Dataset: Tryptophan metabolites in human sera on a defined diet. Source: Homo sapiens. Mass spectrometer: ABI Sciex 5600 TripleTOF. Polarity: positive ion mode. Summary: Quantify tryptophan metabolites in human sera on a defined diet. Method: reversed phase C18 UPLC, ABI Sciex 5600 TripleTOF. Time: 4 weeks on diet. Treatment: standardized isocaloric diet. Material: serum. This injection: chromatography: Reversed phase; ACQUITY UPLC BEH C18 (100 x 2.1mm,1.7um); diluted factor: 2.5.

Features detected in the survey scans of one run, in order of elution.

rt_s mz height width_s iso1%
626 180.122 1.2e2 16 -
626 363.122 6.8e1 23 -
630 407.339 6.0e2 14 -
630 53.017 3.7e2 71 -
630 253.171 3.5e2 46 -
630 169.141 1.4e2 32 -
630 94.073 1.3e2 76 -
630 291.194 9.2e1 18 -
630 83.056 8.8e1 25 -
630 183.123 8.5e1 16 -
630 109.074 7.5e1 18 -
630 157.100 7.1e1 14 -
630 249.175 6.7e1 18 -
633 124.099 3.2e2 37 -
633 119.097 1.9e2 16 -
635 80.055 5.3e2 85 -
635 155.122 5.0e2 21 -
635 71.934 3.1e2 67 -
635 108.090 2.6e2 78 -
635 163.092 1.7e2 30 -
635 353.360 1.5e2 18 -
635 104.018 1.2e2 57 -
635 307.188 1.2e2 41 -
635 103.965 1.1e2 92 -
635 203.074 9.5e1 37 -
637 279.191 2.5e2 30 -
637 188.075 2.4e2 12 -
637 271.294 2.3e2 14 -
637 311.182 1.9e2 30 -
637 73.950 5.6e1 9 -
642 225.102 1.3e2 14 -
642 355.113 9.7e1 23 -
644 172.152 9.1e2 7 -
644 306.240 4.3e2 18 -
644 461.333 1.9e2 16 -
646 261.141 6.0e2 25 -
646 248.190 2.7e2 18 -
646 230.273 2.1e2 7 -
646 331.251 2.1e2 9 -
646 208.158 1.5e2 34 -
646 126.982 1.3e2 21 -
646 317.186 1.1e2 14 -
646 463.333 8.1e1 18 -
649 97.109 8.4e2 7 -
649 153.106 3.9e2 16 -
649 107.095 3.2e2 7 -
649 135.093 2.4e2 14 -
651 209.176 1.6e2 14 -
653 275.923 1.6e2 30 -
653 258.917 1.2e2 44 -
653 171.015 1.1e2 25 -
653 225.985 1.0e2 44 -
656 181.106 9.5e2 12 -
656 223.121 8.3e2 16 -
656 293.209 1.8e2 21 -
656 125.975 1.2e2 46 -
656 179.125 8.8e1 16 -
658 219.162 1.2e2 14 -
660 301.236 7.2e2 18 -
660 237.137 3.2e2 16 -
660 114.982 2.5e2 28 -
660 70.996 1.7e2 18 -
660 129.065 1.2e2 39 -
660 67.034 1.1e2 18 -
660 56.968 1.0e2 48 -
662 335.166 7.5e2 14 -
662 393.344 6.8e2 14 -
662 89.947 6.2e2 25 -
662 279.193 5.9e2 39 -
662 372.149 5.6e2 14 -
662 414.353 5.3e2 9 -
662 397.271 5.0e2 11 -
662 350.275 4.7e2 14 -
662 371.146 3.8e2 37 -
662 222.172 3.1e2 25 -
662 373.267 3.0e2 14 -
662 115.104 2.7e2 16 -
662 116.984 2.0e2 11 -
662 269.223 1.7e2 16 -
662 99.957 1.6e2 18 -
662 131.981 1.5e2 23 -
662 157.101 1.4e2 18 -
662 103.965 1.3e2 18 -
662 161.028 1.3e2 16 -
662 158.018 1.3e2 34 -
662 141.107 9.4e1 14 -
662 295.226 9.0e1 16 -
662 275.156 8.7e1 16 -
665 250.207 7.6e2 23 -
665 373.321 6.4e2 9 -
667 172.151 1.0e3 9 22
667 155.122 8.4e2 14 -
667 194.137 5.9e2 23 -
667 188.148 5.8e2 14 -
667 347.297 5.3e2 25 -
667 342.232 5.0e2 25 -
667 170.136 4.0e2 9 -
667 340.193 2.7e2 18 -
667 305.194 1.8e2 32 -
667 353.358 1.6e2 37 -
667 258.128 1.5e2 57 -
667 172.996 1.3e2 53 -
667 330.241 1.2e2 34 -
667 243.913 1.2e2 55 -
667 253.209 1.2e2 25 -
667 163.128 1.1e2 30 -
667 137.075 1.0e2 18 -
667 268.137 8.9e1 39 -
667 84.952 8.8e1 18 -
667 234.009 8.0e1 21 -
667 139.089 6.8e1 23 -
669 117.946 6.7e2 25 -
669 296.294 6.7e2 9 -
669 186.976 3.5e2 74 -
669 118.097 3.2e2 110 -
669 333.256 2.3e2 18 -
669 142.980 1.7e2 16 -
669 351.346 1.2e2 25 -
669 85.948 1.2e2 37 -
669 368.279 1.1e2 14 -
669 73.950 6.5e1 39 -
672 240.222 1.1e3 12 -
672 243.188 8.7e2 14 -
672 345.268 5.9e2 30 -
672 153.142 3.5e2 18 -
672 223.194 3.2e2 12 -
672 421.357 3.1e2 16 -
672 185.136 2.9e2 16 -
672 140.082 2.8e2 39 -
672 384.346 2.7e2 32 -
672 181.103 2.6e2 7 -
672 271.184 2.4e2 23 -
672 220.205 2.3e2 122 -
672 413.319 2.2e2 28 -
672 237.195 2.0e2 21 -
672 254.202 2.0e2 21 -
672 122.975 1.9e2 14 -
672 90.515 1.9e2 18 -
672 197.102 1.9e2 14 -
672 156.125 1.8e2 14 -
672 123.065 1.8e2 23 -
672 252.186 1.6e2 39 -
672 151.127 1.6e2 25 -
672 135.130 1.5e2 51 -
672 358.243 1.5e2 16 -
672 142.137 1.5e2 28 -
672 267.154 1.4e2 21 -
672 175.996 1.3e2 14 -
672 145.064 1.3e2 25 -
672 203.074 1.3e2 16 -
672 110.018 1.1e2 32 -
672 171.166 1.1e2 23 -
672 178.142 8.9e1 32 -
674 365.240 1.8e2 14 -
674 366.273 1.5e2 28 -
674 144.116 9.4e1 23 -
674 133.941 6.7e1 34 -
679 335.272 8.1e2 28 -
679 225.175 3.5e2 14 -
679 207.160 3.2e2 11 -
679 299.176 2.9e2 48 -
679 353.238 2.2e2 37 -
679 209.139 1.6e2 23 -
679 409.356 1.5e2 28 -
679 355.113 1.0e2 23 -
679 198.172 9.8e1 37 -
679 167.088 8.2e1 23 -
681 277.176 2.7e2 14 -
681 227.189 1.4e2 11 -
683 389.300 7.9e2 18 -
683 239.152 7.5e2 11 -
683 221.179 6.9e2 7 -
683 343.250 6.5e2 14 -
683 149.038 5.7e2 71 -
683 237.175 4.5e2 21 -
683 309.205 3.9e2 23 -
683 269.207 2.5e2 18 -
683 355.305 1.9e2 28 -
683 135.094 1.8e2 14 -
683 355.152 1.6e2 37 -
683 141.003 1.2e2 41 -
683 145.969 1.1e2 37 -
683 238.172 9.4e1 14 -
683 101.949 7.3e1 18 -
685 98.992 1.2e2 16 -
685 93.077 9.8e1 23 -
685 181.141 9.6e1 39 -
688 348.258 3.4e2 37 -
688 367.256 1.5e2 39 -
688 291.192 1.3e2 18 -
688 351.346 1.3e2 18 -
688 199.117 1.1e2 25 -
688 61.011 9.9e1 71 -
688 172.009 6.9e1 23 -
690 433.333 4.0e2 30 -
690 284.219 3.3e2 14 -
690 359.249 3.1e2 14 -
690 382.328 2.3e2 14 -
690 317.185 1.2e2 14 -
690 188.075 1.1e2 39 -
690 123.109 9.8e1 41 -
690 140.001 9.7e1 23 -
690 110.070 8.1e1 51 -
690 91.512 6.6e1 16 -
692 445.299 9.7e2 11 -
692 357.323 6.2e2 14 -
692 387.283 4.0e2 12 -
692 183.157 1.2e2 25 -
695 195.159 1.6e2 32 -
695 132.078 1.3e2 23 -
695 199.193 1.2e2 23 -
697 429.302 9.8e2 11 -
697 356.323 8.5e2 9 -
697 431.317 4.8e2 16 -
697 341.286 3.2e2 21 -
697 337.291 2.6e2 25 -
697 249.214 1.7e2 41 -
697 381.234 1.5e2 32 -
697 381.324 1.4e2 18 -
697 221.140 1.2e2 18 -
699 297.203 5.1e2 11 -
699 401.303 2.6e2 23 -
699 293.208 2.6e2 9 -
699 161.150 2.1e2 14 -
699 151.127 1.6e2 30 -
699 453.268 1.3e2 32 -
699 268.134 1.3e2 21 -
699 128.982 1.2e2 28 -
699 102.100 8.9e1 74 -
702 175.167 1.1e3 11 -
702 109.111 3.9e2 16 -
702 325.287 2.9e2 18 -
702 351.221 2.8e2 37 -
706 266.204 7.9e2 16 -
706 251.155 6.8e2 11 -
706 333.266 6.4e2 23 -
706 379.335 5.7e2 18 -
706 244.218 5.6e2 11 -
706 348.257 5.6e2 21 -
706 326.271 5.2e2 14 -
706 237.175 3.2e2 14 -
706 334.274 2.9e2 28 -
708 381.358 9.1e2 18 -
708 235.195 7.8e2 14 -
708 423.368 6.1e2 16 -
708 155.122 5.5e2 18 -
708 222.171 4.3e2 18 -
708 239.117 4.3e2 18 -
708 187.079 3.8e2 25 -
708 495.366 3.6e2 23 -
708 111.092 2.4e2 16 -
708 422.319 2.3e2 14 -
708 135.092 2.0e2 18 -
708 366.183 1.9e2 21 -
708 127.051 1.8e2 23 -
708 133.113 1.6e2 25 -
711 56.053 3.4e2 23 -
711 499.316 3.3e2 9 -
711 369.323 2.3e2 25 -
711 234.119 1.6e2 57 -
711 205.181 1.2e2 18 -
711 52.021 9.5e1 18 -
713 195.090 5.0e2 9 -
713 253.209 4.5e2 14 -
713 224.095 3.2e2 14 -
713 295.187 2.9e2 18 -
713 167.124 2.7e2 18 -
713 213.134 2.5e2 9 -
713 149.109 2.3e2 48 -
713 321.206 2.2e2 44 -
713 270.311 2.1e2 21 -
713 307.189 1.7e2 18 -
713 219.161 1.6e2 14 -
713 165.109 1.6e2 21 -
713 239.191 1.5e2 18 -
713 237.194 1.4e2 18 -
713 377.785 1.3e2 18 -
713 99.957 1.2e2 30 -
715 185.135 1.0e3 9 -
715 313.285 9.8e2 14 -
715 343.254 8.8e2 18 -
715 435.372 5.4e2 14 35
715 333.204 5.3e2 14 -
715 139.125 4.7e2 9 -
715 223.089 3.4e2 9 -
715 384.254 3.3e2 18 -
715 210.133 2.4e2 23 -
715 186.168 1.5e2 11 -
718 242.239 6.7e2 9 -
718 328.287 6.3e2 11 -
718 365.238 4.0e2 14 -
718 121.112 3.0e2 14 -
718 297.296 1.9e2 25 -
718 207.198 1.7e2 21 -
718 215.205 1.7e2 16 -
718 137.109 1.6e2 46 -
718 223.157 1.6e2 34 -
718 113.044 1.5e2 21 -
718 280.223 1.1e2 18 -
718 145.969 1.1e2 18 -
718 209.138 1.1e2 16 -
718 155.018 9.3e1 64 -
720 299.174 9.6e2 7 -
720 350.272 8.8e2 30 29
720 240.224 7.8e2 14 -
720 300.180 3.6e2 64 -
720 368.252 3.5e2 21 -
720 294.278 3.4e2 28 -
720 343.325 3.4e2 16 -
720 349.230 2.0e2 18 -
720 278.279 1.9e2 16 -
720 265.170 1.1e2 18 -
722 179.125 3.6e2 16 -
725 296.293 1.0e3 16 -
725 225.175 4.4e2 14 -
725 362.276 3.7e2 25 -
725 247.159 2.4e2 18 -
725 307.227 2.1e2 18 -
725 371.361 2.1e2 83 -
725 295.224 1.0e2 23 -
725 265.137 9.8e1 23 -
729 325.203 7.5e2 14 -
729 441.303 7.2e2 14 -
729 221.178 6.1e2 28 -
729 481.303 5.7e2 14 -
729 459.316 2.9e2 28 -
729 277.251 1.6e2 28 -
731 276.226 8.1e2 11 -
734 352.289 1.2e3 34 24
734 359.284 9.8e2 16 -
734 281.205 7.8e2 18 -
734 323.222 5.0e2 21 -
734 351.300 3.4e2 23 -
734 392.335 3.3e2 23 -
734 335.277 3.3e2 39 -
734 249.176 3.0e2 25 -
734 239.116 2.9e2 62 -
734 415.322 2.0e2 21 -
734 223.122 1.8e2 18 -
734 263.193 1.4e2 30 -
734 215.207 1.1e2 23 -
738 312.290 5.7e2 28 -
738 418.307 5.6e2 14 -
738 381.330 3.8e2 16 -
738 313.181 3.6e2 64 -
738 69.999 3.6e2 25 -
738 467.281 1.9e2 25 -
738 123.092 1.1e2 30 -
741 257.101 6.2e2 18 -
741 381.276 5.3e2 16 -
741 251.265 4.3e2 25 -
741 205.108 3.9e2 69 -
741 239.191 3.5e2 23 -
741 307.186 2.4e2 28 -
743 365.238 6.9e2 14 -
743 236.227 5.6e2 21 -
743 261.170 3.7e2 18 -
743 414.320 3.2e2 18 -
743 367.212 2.4e2 23 -
743 442.392 2.4e2 16 -
743 199.116 1.3e2 18 -
745 130.978 1.0e3 18 -
745 126.973 9.4e2 18 -
745 98.969 8.6e2 30 -
745 217.129 8.2e2 12 -
745 266.240 8.1e2 12 -
745 115.975 8.0e2 16 -
745 108.089 7.4e2 21 -
745 179.125 6.6e2 11 -
745 208.152 6.3e2 11 -
745 125.107 6.2e2 11 -
745 393.344 6.1e2 21 -
745 80.055 6.1e2 25 -
745 117.970 6.1e2 14 -
745 377.785 6.0e2 21 -
745 84.966 6.0e2 11 -
745 351.829 5.8e2 11 -
745 215.150 5.5e2 11 -
745 305.195 5.4e2 133 -
745 383.339 4.9e2 37 -
745 491.382 4.5e2 14 -
745 100.965 4.4e2 53 -
745 197.175 4.4e2 25 -
745 242.312 3.9e2 21 -
745 183.155 3.8e2 16 -
745 371.148 3.6e2 23 -
745 163.128 3.6e2 16 -
745 199.191 3.5e2 21 -
745 313.237 3.3e2 7 -
745 279.127 3.1e2 25 -
745 139.124 2.9e2 23 -
745 237.133 2.9e2 23 -
745 129.066 2.8e2 11 -
745 218.134 2.7e2 12 -
745 149.108 2.3e2 14 -
745 377.243 1.2e2 18 -
748 257.205 1.0e3 12 -
748 355.305 8.5e2 11 -
748 171.119 8.2e2 7 -
748 237.175 7.5e2 12 -
